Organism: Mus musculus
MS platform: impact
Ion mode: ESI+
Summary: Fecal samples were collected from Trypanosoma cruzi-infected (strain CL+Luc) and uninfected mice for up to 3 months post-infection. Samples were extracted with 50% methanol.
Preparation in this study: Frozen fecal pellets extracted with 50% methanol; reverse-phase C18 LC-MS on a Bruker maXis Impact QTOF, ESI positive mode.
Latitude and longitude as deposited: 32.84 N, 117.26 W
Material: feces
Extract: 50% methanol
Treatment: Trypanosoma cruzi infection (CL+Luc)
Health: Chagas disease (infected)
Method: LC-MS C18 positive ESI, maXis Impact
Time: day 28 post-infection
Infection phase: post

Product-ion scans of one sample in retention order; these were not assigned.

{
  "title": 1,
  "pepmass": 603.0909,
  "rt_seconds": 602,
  "MZ": [117.0943,175.1359,313.2024,331.2115,373.2411,375.2365,380.2450,389.2532,402.2634,409.2707,431.2819,431.7854,433.2780,438.2879,447.2939,448.2980,460.3025,489.3260,491.3203,505.3348,549.3583,563.3761],
  "I": [58,29,31,33,27,45,28,100,39,31,47,34,76,28,93,29,46,32,54,72,52,65]
}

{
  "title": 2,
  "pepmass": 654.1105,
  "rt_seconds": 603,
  "MZ": [117.0950,175.1373,380.2489,388.2471,389.2534,405.2465,409.2695,417.2668,438.2894,446.2877,447.2947,463.2900,467.3112,475.3085,504.3295,505.3354,521.3311,563.3779,579.3718,621.4194,637.4139,654.1104],
  "I": [7,5,4,6,8,6,4,6,4,6,12,5,4,6,6,9,4,9,4,8,6,100]
}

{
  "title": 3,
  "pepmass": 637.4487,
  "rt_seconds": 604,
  "MZ": [117.0954,157.1252,175.1369,233.1787,389.2537,419.2620,424.2740,447.2953,453.2938,477.3047,505.3349,535.3458,563.3788,593.3859,621.4195,634.0936,634.4277,634.7621,634.9140,635.0985,635.1658,635.4199],
  "I": [51,28,40,29,59,44,30,67,30,41,63,34,52,34,51,64,100,48,37,26,57,51]
}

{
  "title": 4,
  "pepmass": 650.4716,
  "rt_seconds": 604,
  "MZ": [117.0949,157.1261,175.1367,233.1776,388.2468,389.2526,405.2478,409.2696,417.2679,446.2878,447.2950,463.2893,475.3070,504.3309,505.3362,521.3318,563.3779,579.3720,621.4191,637.4130,648.4354,648.7703],
  "I": [78,33,59,35,36,80,53,38,46,53,100,40,48,38,85,42,76,45,76,52,42,50]
}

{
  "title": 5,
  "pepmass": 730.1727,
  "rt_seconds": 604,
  "MZ": [87.0480,99.0845,115.0794,117.0948,133.0898,157.1264,175.1366,233.1783,349.1856,389.2491,447.2921,476.2967,505.3321,534.3420,563.3728,621.4164,679.4590,697.4370,726.4814,726.8171,727.1520,727.4874],
  "I": [27,51,40,99,37,41,67,39,30,42,66,29,54,26,57,49,49,28,61,86,100,61]
}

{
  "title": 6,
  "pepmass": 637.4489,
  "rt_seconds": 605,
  "MZ": [117.0951,157.1258,175.1367,361.2225,389.2535,409.2690,419.2628,424.2745,438.2894,447.2945,453.2966,477.3039,505.3357,535.3471,563.3770,593.3880,621.4190,634.0950,634.4279,634.9178,635.1692,635.4210],
  "I": [68,37,48,42,79,36,53,39,33,100,44,53,85,48,71,47,74,33,62,34,42,48]
}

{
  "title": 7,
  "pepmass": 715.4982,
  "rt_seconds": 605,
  "MZ": [87.0489,99.0844,115.0799,117.0948,133.0896,157.1261,175.1366,177.1165,233.1771,389.2523,447.2959,491.3169,505.3370,563.3780,621.4189,679.4615,711.4534,711.8079,712.1427,712.4774,712.8124,713.1478],
  "I": [21,33,26,79,29,31,56,21,29,28,37,21,33,26,31,27,25,31,94,100,56,32]
}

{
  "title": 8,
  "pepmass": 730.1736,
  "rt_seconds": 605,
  "MZ": [99.0849,115.0789,117.0949,133.0900,157.1260,175.1364,233.1777,349.1862,389.2497,418.2578,447.2897,505.3315,563.3706,581.3524,621.4152,639.3957,679.4586,697.4369,726.4822,726.8165,727.1531,727.4833],
  "I": [43,36,100,44,55,88,35,41,61,31,75,80,61,32,60,33,62,40,58,80,79,52]
}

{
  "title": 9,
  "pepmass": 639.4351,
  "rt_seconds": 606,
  "MZ": [117.0951,175.1363,313.2011,361.2224,380.2488,389.2540,395.2538,409.2700,419.2637,424.2742,438.2893,447.2956,453.2962,477.3040,482.3171,505.3365,511.3382,535.3475,563.3779,593.3887,621.4180,639.4353],
  "I": [6,4,4,4,4,8,6,4,6,7,4,11,6,5,6,9,4,5,7,5,8,100]
}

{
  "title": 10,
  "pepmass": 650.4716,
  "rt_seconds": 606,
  "MZ": [117.0950,175.1368,380.2484,388.2468,389.2543,405.2486,417.2669,446.2868,447.2936,463.2898,467.3115,475.3081,504.3288,505.3358,521.3310,563.3781,579.3719,621.4202,637.4160,648.0983,648.4335,648.7675],
  "I": [47,46,30,30,58,38,34,35,80,38,32,30,31,68,33,59,31,55,41,84,100,59]
}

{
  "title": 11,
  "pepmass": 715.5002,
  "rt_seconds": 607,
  "MZ": [99.0852,115.0795,117.0957,133.0902,157.1265,175.1371,233.1779,389.2552,425.2686,447.2957,483.3073,505.3382,563.3799,595.3700,621.4197,653.4125,679.4631,711.4535,711.8111,712.1457,712.4786,712.8134],
  "I": [55,42,99,43,51,86,42,51,31,68,33,54,54,31,52,36,59,40,53,93,100,55]
}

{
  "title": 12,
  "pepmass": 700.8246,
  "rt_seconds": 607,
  "MZ": [99.0849,115.0796,117.0954,133.0907,157.1268,175.1374,233.1785,389.2538,447.2953,491.3217,505.3370,549.3634,563.3792,621.4216,651.4334,667.4280,679.4643,695.4589,697.4691,697.8056,698.1403,698.4745],
  "I": [24,20,48,19,24,39,19,20,28,15,24,15,23,22,15,16,21,16,78,100,56,35]
}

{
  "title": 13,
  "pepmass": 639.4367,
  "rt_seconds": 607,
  "MZ": [117.0954,175.1381,361.2238,366.2340,380.2504,389.2535,395.2556,409.2704,419.2649,424.2767,438.2927,447.2972,453.2969,477.3069,482.3184,505.3374,511.3397,535.3487,563.3787,593.3920,621.4218,639.4370],
  "I": [6,5,5,4,4,8,5,4,6,6,4,10,6,5,5,9,4,5,7,5,8,100]
}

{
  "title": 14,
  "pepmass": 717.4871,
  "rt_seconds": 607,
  "MZ": [99.0847,117.0956,157.1267,175.1369,233.1782,363.2031,389.2545,409.2710,425.2673,438.2929,447.2972,454.2871,483.3080,505.3375,512.3293,541.3503,563.3799,621.4202,653.4124,679.4620,711.4537,717.4877],
  "I": [4,8,4,6,4,3,6,5,5,4,10,6,6,7,4,4,7,7,4,6,5,100]
}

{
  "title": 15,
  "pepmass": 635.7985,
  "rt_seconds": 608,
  "MZ": [117.0951,175.1375,331.2129,361.2224,380.2497,389.2545,395.2546,409.2690,419.2648,424.2758,438.2910,447.2966,453.2961,467.3132,477.3072,482.3181,505.3378,511.3396,535.3481,563.3782,593.3871,621.4232],
  "I": [67,45,30,36,37,87,34,32,60,42,31,100,41,32,47,42,85,38,40,69,46,75]
}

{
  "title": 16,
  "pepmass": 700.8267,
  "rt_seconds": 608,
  "MZ": [99.0854,115.0804,117.0959,133.0909,157.1271,175.1382,233.1806,389.2560,432.2760,435.2617,447.2968,461.2970,490.3181,505.3382,563.3815,609.3875,621.4233,667.4310,679.4673,697.4711,697.8066,698.1400],
  "I": [49,32,100,37,39,69,33,47,34,34,67,33,33,57,54,32,54,40,56,85,95,63]
}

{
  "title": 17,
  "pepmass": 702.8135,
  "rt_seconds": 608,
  "MZ": [99.0853,117.0957,133.0906,175.1383,389.2555,403.2539,409.2734,432.2758,438.2911,447.2980,461.2977,490.3174,490.8208,491.3241,505.3390,519.3397,548.3599,563.3826,621.4243,667.4309,679.4648,702.8137],
  "I": [4,7,4,7,5,4,4,5,4,7,5,5,3,3,7,4,4,6,6,4,6,100]
}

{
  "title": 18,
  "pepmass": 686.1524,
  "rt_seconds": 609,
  "MZ": [99.0853,115.0807,117.0961,157.1268,175.1377,233.1796,389.2553,419.2673,447.2965,505.3401,535.3502,563.3821,593.3918,621.4227,623.4017,651.4344,679.4644,682.7976,683.1318,683.4660,683.8008,684.1320],
  "I": [13,14,31,15,22,12,17,15,23,18,12,16,13,18,12,14,18,65,100,61,32,12]
}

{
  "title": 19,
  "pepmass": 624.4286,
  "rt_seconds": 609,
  "MZ": [117.0956,175.1381,313.2056,373.2425,375.2400,380.2513,389.2565,402.2643,409.2721,431.2854,433.2811,438.2905,447.2988,460.3055,489.3265,491.3253,505.3410,549.3654,563.3828,607.4077,621.4238,624.4291],
  "I": [4,3,3,2,4,3,6,2,3,4,5,2,6,3,3,4,6,3,4,4,5,100]
}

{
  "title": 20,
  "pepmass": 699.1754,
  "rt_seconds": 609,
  "MZ": [99.0854,117.0960,133.0912,157.1269,175.1376,233.1794,377.2203,389.2560,432.2769,438.2909,447.2973,461.2968,490.3198,505.3403,519.3390,563.3820,621.4246,667.4298,679.4663,696.8004,697.1351,697.4706],
  "I": [26,58,28,25,53,26,29,48,32,25,59,35,33,54,28,44,43,36,42,86,93,100]
}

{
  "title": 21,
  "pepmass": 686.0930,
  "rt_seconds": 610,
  "MZ": [99.0769,115.0701,117.0861,157.1134,175.1235,233.1599,389.2229,391.2039,447.2595,449.2387,468.2660,497.2839,505.2970,563.3331,621.3687,679.4077,681.3884,682.3972,682.7379,683.0735,683.4057,683.7415],
  "I": [32,30,64,31,51,27,38,26,55,27,29,29,43,44,39,38,31,25,74,100,64,33]
}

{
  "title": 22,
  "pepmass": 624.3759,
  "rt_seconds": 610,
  "MZ": [117.0859,175.1238,313.1767,375.2091,380.2196,389.2230,402.2289,409.2388,431.2489,433.2449,438.2559,447.2599,460.2670,489.2830,491.2840,505.2988,518.3022,549.3215,563.3341,607.3568,621.3727,624.3764],
  "I": [4,2,2,3,2,5,3,2,4,5,2,6,3,3,3,5,2,3,4,4,5,100]
}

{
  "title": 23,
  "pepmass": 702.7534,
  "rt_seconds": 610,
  "MZ": [117.0859,133.0792,175.1228,377.1872,389.2236,403.2193,409.2388,432.2396,438.2552,447.2596,461.2583,467.2723,490.2754,505.2971,519.2946,548.3143,563.3334,577.3316,621.3710,667.3713,679.4088,702.7537],
  "I": [7,4,6,4,7,5,5,6,4,9,6,4,7,7,5,4,7,4,6,4,7,100]
}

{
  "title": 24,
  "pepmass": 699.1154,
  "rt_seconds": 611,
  "MZ": [99.0767,117.0858,175.1227,233.1604,377.1890,389.2220,409.2368,432.2385,447.2588,461.2582,490.2758,505.2974,519.2924,548.3122,563.3336,609.3339,621.3704,667.3727,679.4067,696.7426,697.0760,697.4108],
  "I": [23,52,40,21,21,35,22,24,44,23,24,42,22,22,39,22,38,23,37,86,100,83]
}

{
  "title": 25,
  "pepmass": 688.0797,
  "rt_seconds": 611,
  "MZ": [117.0858,175.1232,380.2196,389.2230,391.2002,409.2365,410.2279,438.2569,439.2457,447.2598,449.2397,467.2707,468.2648,497.2835,505.2968,507.2740,526.3038,563.3344,621.3715,679.4081,681.3896,688.0803],
  "I": [7,5,3,6,4,5,5,4,6,8,4,3,5,5,7,3,4,6,6,6,5,100]
}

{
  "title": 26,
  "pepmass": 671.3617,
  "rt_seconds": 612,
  "MZ": [99.0685,117.0759,157.1005,175.1082,233.1400,389.1899,405.1817,447.2225,463.2151,475.2318,491.2390,505.2549,521.2452,563.2858,579.2769,621.3188,637.3118,665.3368,668.0089,668.3432,668.6777,669.0120],
  "I": [13,33,13,27,14,25,14,32,16,15,13,24,13,24,13,21,15,13,62,100,55,32]
}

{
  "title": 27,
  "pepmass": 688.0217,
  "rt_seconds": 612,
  "MZ": [117.0759,175.1080,389.1900,391.1702,409.2022,410.1931,438.2198,439.2081,447.2222,449.2009,467.2341,468.2252,497.2421,505.2535,526.2569,555.2755,563.2861,621.3181,623.2983,679.3499,681.3312,688.0211],
  "I": [7,6,7,5,4,5,4,6,9,4,4,5,5,8,5,4,6,7,4,7,5,100]
}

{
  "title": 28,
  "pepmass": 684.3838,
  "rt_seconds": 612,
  "MZ": [117.0758,157.1007,175.1078,389.1890,391.1697,410.1936,438.2194,439.2115,447.2220,468.2263,497.2419,505.2523,507.2347,526.2573,563.2852,621.3179,623.2982,679.3505,681.3315,682.0114,682.3409,682.6791],
  "I": [72,29,59,51,31,37,32,41,73,42,35,53,29,34,52,53,34,51,48,82,100,89]
}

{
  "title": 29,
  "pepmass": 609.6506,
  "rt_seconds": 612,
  "MZ": [117.0764,157.0819,175.1086,233.1409,313.1506,331.1571,351.1714,371.1833,380.1875,389.1897,409.2019,438.2188,438.7229,447.2221,467.2349,467.7376,496.2511,505.2536,525.2664,563.2883,564.2882,609.6504],
  "I": [4,2,2,2,3,3,2,2,3,7,4,5,2,8,4,2,3,8,2,7,2,100]
}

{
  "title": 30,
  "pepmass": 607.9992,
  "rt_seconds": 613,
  "MZ": [117.0761,175.1080,186.0984,233.1407,313.1503,331.1588,351.1695,371.1831,380.1873,389.1905,409.2026,438.2195,447.2226,467.2365,496.2487,505.2531,506.2564,563.2864,564.2924,604.6469,604.9799,605.3104],
  "I": [35,31,20,20,30,28,20,20,36,72,37,40,100,35,22,75,19,73,22,29,30,24]
}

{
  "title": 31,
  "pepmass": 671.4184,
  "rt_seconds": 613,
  "MZ": [99.0767,117.0861,157.1137,175.1227,233.1599,389.2224,405.2153,409.2390,417.2341,446.2540,447.2598,463.2522,475.2714,505.2960,521.2894,563.3328,579.3270,621.3701,637.3641,668.0647,668.3985,668.7330],
  "I": [35,84,37,63,38,67,51,37,39,50,94,38,42,81,40,70,39,69,52,66,100,49]
}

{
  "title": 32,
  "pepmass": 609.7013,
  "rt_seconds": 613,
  "MZ": [117.0858,175.1227,313.1776,331.1853,351.2014,371.2138,380.2193,389.2223,409.2384,409.7386,438.2562,438.7591,447.2605,448.2639,467.2748,496.2934,505.2956,506.2990,525.3113,563.3326,564.3384,609.7010],
  "I": [3,3,3,2,2,2,3,7,4,2,5,2,10,2,3,3,7,2,2,6,2,100]
}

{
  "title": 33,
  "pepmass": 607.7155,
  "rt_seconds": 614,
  "MZ": [117.0853,175.1229,313.1772,331.1850,351.1998,371.2136,380.2188,389.2223,409.2369,409.7384,438.2571,438.7583,447.2589,448.2627,467.2747,467.7764,496.2927,505.2974,506.2988,563.3334,564.3370,605.0310],
  "I": [45,35,35,33,23,26,36,84,44,23,50,23,100,27,47,24,29,92,26,88,29,25]
}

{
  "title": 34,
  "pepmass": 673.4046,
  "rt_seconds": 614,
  "MZ": [117.0859,175.1225,388.2160,389.2222,405.2153,409.2371,417.2345,438.2562,446.2531,447.2595,463.2534,467.2743,475.2705,504.2875,505.2945,521.2905,533.3095,563.3323,579.3272,621.3707,637.3647,673.4048],
  "I": [7,5,5,8,5,5,6,4,6,10,5,4,6,5,8,4,4,7,4,7,5,100]
}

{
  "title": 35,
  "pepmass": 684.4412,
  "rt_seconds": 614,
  "MZ": [117.0858,175.1230,233.1595,389.2225,391.2006,409.2369,410.2282,439.2459,447.2584,468.2641,497.2838,505.2969,526.3018,563.3326,621.3688,623.3489,658.3950,679.4075,681.3892,682.0676,682.3995,682.7372],
  "I": [46,33,21,38,22,21,27,32,48,29,24,39,24,34,38,25,21,41,32,74,100,62]
}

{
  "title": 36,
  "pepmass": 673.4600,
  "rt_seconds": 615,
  "MZ": [117.0955,175.1375,380.2503,388.2466,389.2542,405.2492,409.2701,417.2686,438.2923,446.2888,447.2948,463.2906,467.3130,475.3093,504.3317,505.3374,521.3324,533.3511,563.3787,621.4205,637.4161,673.4606],
  "I": [6,4,5,4,8,5,5,6,5,6,10,4,4,6,5,9,4,4,7,7,5,100]
}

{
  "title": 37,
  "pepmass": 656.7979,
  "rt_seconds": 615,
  "MZ": [115.0800,117.0954,175.1372,361.2240,389.2539,419.2646,424.2771,447.2968,453.2985,477.3073,482.3156,505.3386,511.3392,535.3473,563.3792,593.3887,621.4214,651.4316,653.4452,653.7784,654.1110,654.4448],
  "I": [21,46,35,25,37,35,23,48,29,29,21,40,22,26,34,30,37,33,74,100,51,30]
}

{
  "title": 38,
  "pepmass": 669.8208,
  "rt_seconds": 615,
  "MZ": [117.0953,175.1369,388.2472,389.2538,405.2498,409.2719,417.2684,438.2910,446.2888,447.2960,463.2905,475.3107,504.3319,505.3378,521.3326,563.3799,579.3740,621.4221,637.4155,667.4471,667.7827,668.1189],
  "I": [89,68,48,84,65,46,61,47,65,100,55,61,51,91,47,78,48,75,55,50,50,75]
}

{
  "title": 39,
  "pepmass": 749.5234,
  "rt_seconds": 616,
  "MZ": [87.0482,99.0849,115.0798,117.0954,133.0893,157.1262,175.1370,233.1786,389.2480,447.2895,505.3344,563.3769,621.4164,679.4622,697.4373,737.5046,745.8292,746.1675,746.5032,746.8354,747.1725,747.5052],
  "I": [23,38,36,83,40,43,71,39,37,55,47,52,43,38,27,35,35,94,100,51,25,24]
}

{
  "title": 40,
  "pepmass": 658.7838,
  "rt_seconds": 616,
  "MZ": [117.0957,175.1375,366.2324,380.2492,389.2539,395.2563,409.2706,419.2647,424.2759,438.2918,447.2965,453.2978,467.3124,477.3071,482.3183,505.3372,511.3398,563.3809,593.3897,621.4218,651.4301,658.7851],
  "I": [8,6,4,5,8,6,5,6,7,5,10,7,4,6,6,8,5,8,5,8,7,100]
}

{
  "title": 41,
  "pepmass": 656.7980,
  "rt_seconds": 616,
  "MZ": [117.0955,175.1373,361.2232,380.2498,389.2547,395.2552,409.2710,419.2650,424.2756,447.2968,453.2974,477.3071,482.3175,505.3375,535.3486,563.3787,593.3908,621.4203,651.4321,653.4422,653.7773,654.1155],
  "I": [94,64,38,35,72,38,43,59,46,100,51,66,49,91,58,78,55,77,70,62,62,39]
}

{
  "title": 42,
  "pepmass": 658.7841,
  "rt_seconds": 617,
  "MZ": [117.0953,175.1372,361.2224,380.2499,389.2539,395.2552,409.2705,419.2654,424.2750,438.2921,447.2961,453.2969,477.3046,482.3177,505.3370,511.3376,535.3473,563.3784,593.3918,621.4211,651.4320,658.7849],
  "I": [8,5,4,4,7,6,5,6,5,4,10,6,5,5,7,4,5,7,5,8,6,100]
}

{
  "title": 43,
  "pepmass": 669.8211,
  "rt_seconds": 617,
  "MZ": [117.0955,175.1374,388.2469,389.2541,405.2495,409.2706,417.2694,438.2915,446.2898,447.2961,463.2914,475.3103,504.3315,505.3386,521.3320,563.3793,579.3738,621.4210,637.4175,667.4468,667.7820,668.1179],
  "I": [71,63,36,73,53,43,57,41,58,100,52,51,47,92,41,77,41,68,52,93,95,80]
}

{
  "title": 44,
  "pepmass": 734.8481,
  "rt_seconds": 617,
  "MZ": [87.0488,99.0847,115.0795,117.0954,133.0907,157.1264,175.1369,233.1783,389.2530,447.2950,454.2867,505.3375,563.3790,621.4200,653.4125,679.4635,711.4534,731.1535,731.4911,731.8284,732.1610,732.4975],
  "I": [27,32,34,85,33,46,60,35,38,41,25,38,37,38,26,36,32,37,96,100,64,34]
}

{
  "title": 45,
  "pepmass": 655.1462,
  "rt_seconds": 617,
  "MZ": [117.0954,175.1372,361.2233,380.2496,389.2540,395.2546,409.2719,419.2647,424.2760,438.2925,447.2961,453.2966,477.3061,482.3194,505.3377,511.3404,535.3487,563.3796,593.3894,621.4218,651.4322,653.4415],
  "I": [75,73,50,40,79,45,48,75,60,50,100,68,65,50,91,42,56,79,50,94,77,64]
}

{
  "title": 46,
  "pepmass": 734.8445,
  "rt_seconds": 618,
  "MZ": [87.0486,99.0845,115.0789,117.0950,133.0904,157.1258,175.1367,233.1777,389.2520,447.2948,454.2855,505.3347,512.3262,563.3755,621.4188,653.4075,679.4594,711.4504,731.1532,731.4896,731.8239,732.1591],
  "I": [33,44,41,100,34,45,77,38,42,51,33,48,37,49,48,35,47,37,53,87,92,54]
}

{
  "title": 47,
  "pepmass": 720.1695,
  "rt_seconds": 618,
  "MZ": [87.0484,99.0841,115.0794,117.0945,133.0897,157.1255,175.1369,233.1782,389.2523,446.2887,447.2927,505.3351,563.3767,621.4183,651.4303,679.4626,709.4714,716.4756,716.8140,717.1479,717.4832,717.8182],
  "I": [13,21,19,46,17,20,34,20,18,13,21,18,18,18,14,22,15,17,76,100,65,29]
}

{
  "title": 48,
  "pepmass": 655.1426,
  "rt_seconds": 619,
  "MZ": [117.0951,157.1257,175.1364,361.2223,380.2479,389.2529,395.2531,409.2692,419.2640,424.2750,438.2889,447.2954,453.2956,477.3046,482.3167,505.3358,535.3462,563.3764,593.3879,621.4202,651.4307,653.4392],
  "I": [75,38,56,45,39,81,48,49,75,59,46,100,53,53,51,86,52,79,59,78,66,45]
}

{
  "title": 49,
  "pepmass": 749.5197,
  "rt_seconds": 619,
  "MZ": [99.0847,115.0795,117.0945,133.0897,157.1261,175.1366,233.1783,349.1865,389.2505,409.2677,418.2548,447.2892,505.3308,563.3721,621.4141,639.3922,679.4579,697.4340,737.5002,745.8270,746.1662,746.4972],
  "I": [40,36,100,42,49,65,41,37,56,32,30,85,74,69,74,31,65,39,59,65,74,61]
}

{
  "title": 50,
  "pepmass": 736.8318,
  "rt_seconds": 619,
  "MZ": [99.0846,117.0949,133.0896,175.1369,380.2493,389.2525,396.2416,409.2712,425.2659,438.2893,447.2946,454.2854,483.3047,505.3349,512.3263,541.3478,563.3775,570.3712,621.4176,679.4611,711.4509,736.8315],
  "I": [6,7,4,6,4,5,4,4,4,5,7,5,5,7,5,4,7,4,6,6,4,100]
}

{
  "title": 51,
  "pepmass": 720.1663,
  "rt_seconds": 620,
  "MZ": [99.0842,115.0791,117.0947,133.0890,157.1251,175.1357,233.1769,389.2518,438.2873,447.2924,461.2931,490.3120,505.3332,519.3317,563.3742,621.4167,679.4572,716.4740,716.8120,717.1460,717.4797,717.8164],
  "I": [38,34,85,31,38,59,31,37,27,56,36,27,48,31,41,44,43,43,93,100,62,31]
}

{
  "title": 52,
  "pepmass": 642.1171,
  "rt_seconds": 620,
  "MZ": [117.0946,175.1355,375.2361,389.2516,402.2596,431.2797,433.2772,438.2886,447.2917,460.3008,489.3243,491.3197,505.3351,549.3597,563.3745,607.4029,621.4180,638.6723,638.7654,638.9201,639.0981,639.4316],
  "I": [75,68,63,86,47,60,83,49,91,49,45,77,96,61,83,78,78,48,75,52,100,71]
}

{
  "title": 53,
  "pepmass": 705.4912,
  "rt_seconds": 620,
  "MZ": [99.0842,115.0786,117.0946,157.1256,175.1359,233.1778,389.2515,410.2590,419.2608,447.2920,477.3034,505.3338,563.3746,593.3860,621.4163,651.4266,679.4621,702.1365,702.4723,702.8058,703.1398,703.4714],
  "I": [11,10,26,14,25,12,10,10,11,15,13,15,12,11,11,11,13,72,100,61,31,12]
}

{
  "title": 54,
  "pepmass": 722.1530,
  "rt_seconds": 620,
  "MZ": [99.0842,117.0945,133.0891,157.1250,175.1360,389.2511,403.2514,409.2694,432.2701,438.2881,447.2925,461.2916,490.3129,505.3328,519.3333,548.3538,563.3758,577.3762,621.4157,667.4240,679.4583,722.1540],
  "I": [4,7,4,4,5,6,4,4,5,4,7,5,5,7,5,4,6,4,5,4,6,100]
}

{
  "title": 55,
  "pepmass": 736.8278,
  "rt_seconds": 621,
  "MZ": [117.0944,157.1253,175.1359,380.2475,389.2518,396.2410,409.2680,425.2632,438.2894,447.2929,454.2836,467.3096,483.3024,505.3332,512.3252,541.3447,563.3760,570.3663,621.4158,679.4587,711.4456,736.8288],
  "I": [8,5,7,4,8,5,5,6,6,8,6,4,6,7,6,6,8,4,6,8,5,100]
}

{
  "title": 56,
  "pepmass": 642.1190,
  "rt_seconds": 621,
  "MZ": [117.0947,175.1361,313.2005,375.2368,380.2485,389.2512,402.2613,409.2682,431.2811,433.2773,438.2887,447.2932,460.3033,489.3219,491.3181,505.3364,549.3601,563.3773,607.4026,621.4184,622.4225,639.0980],
  "I": [70,51,34,53,35,83,47,46,50,77,43,100,51,47,64,78,64,70,70,74,34,39]
}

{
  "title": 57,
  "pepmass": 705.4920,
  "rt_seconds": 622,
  "MZ": [99.0843,115.0792,117.0947,157.1256,175.1366,233.1770,389.2523,410.2593,438.2861,439.2799,447.2943,497.3213,505.3344,563.3755,621.4193,623.3998,679.4601,681.4405,702.1395,702.4727,702.8063,703.1389],
  "I": [20,21,57,27,45,24,33,20,21,24,38,23,34,33,29,20,32,28,79,100,65,35]
}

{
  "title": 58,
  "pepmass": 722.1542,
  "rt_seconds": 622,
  "MZ": [117.0948,133.0892,151.0891,175.1362,380.2477,389.2519,403.2513,409.2682,432.2712,438.2885,447.2928,461.2934,467.3098,490.3134,505.3344,519.3336,548.3552,563.3770,621.4182,667.4254,679.4589,722.1555],
  "I": [6,4,4,5,4,5,4,5,6,4,9,6,4,6,6,5,4,6,6,4,6,100]
}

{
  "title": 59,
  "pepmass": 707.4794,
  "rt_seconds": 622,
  "MZ": [117.0948,157.1259,175.1363,380.2478,381.2383,389.2522,409.2676,410.2591,438.2873,439.2815,447.2931,467.3094,468.3018,497.3215,505.3338,526.3414,555.3632,563.3774,621.4176,679.4592,681.4418,707.4788],
  "I": [7,4,5,4,4,6,4,4,4,5,7,4,5,5,6,4,4,6,6,6,5,100]
}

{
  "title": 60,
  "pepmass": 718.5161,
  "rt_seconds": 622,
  "MZ": [117.0950,133.0892,175.1366,389.2523,403.2527,409.2691,432.2714,438.2893,447.2933,461.2928,490.3129,505.3361,519.3339,548.3536,563.3771,621.4178,679.4591,692.4692,692.8037,716.1424,716.4752,716.8124],
  "I": [54,30,49,44,28,31,34,32,57,38,36,50,38,31,46,47,49,32,29,86,100,87]
}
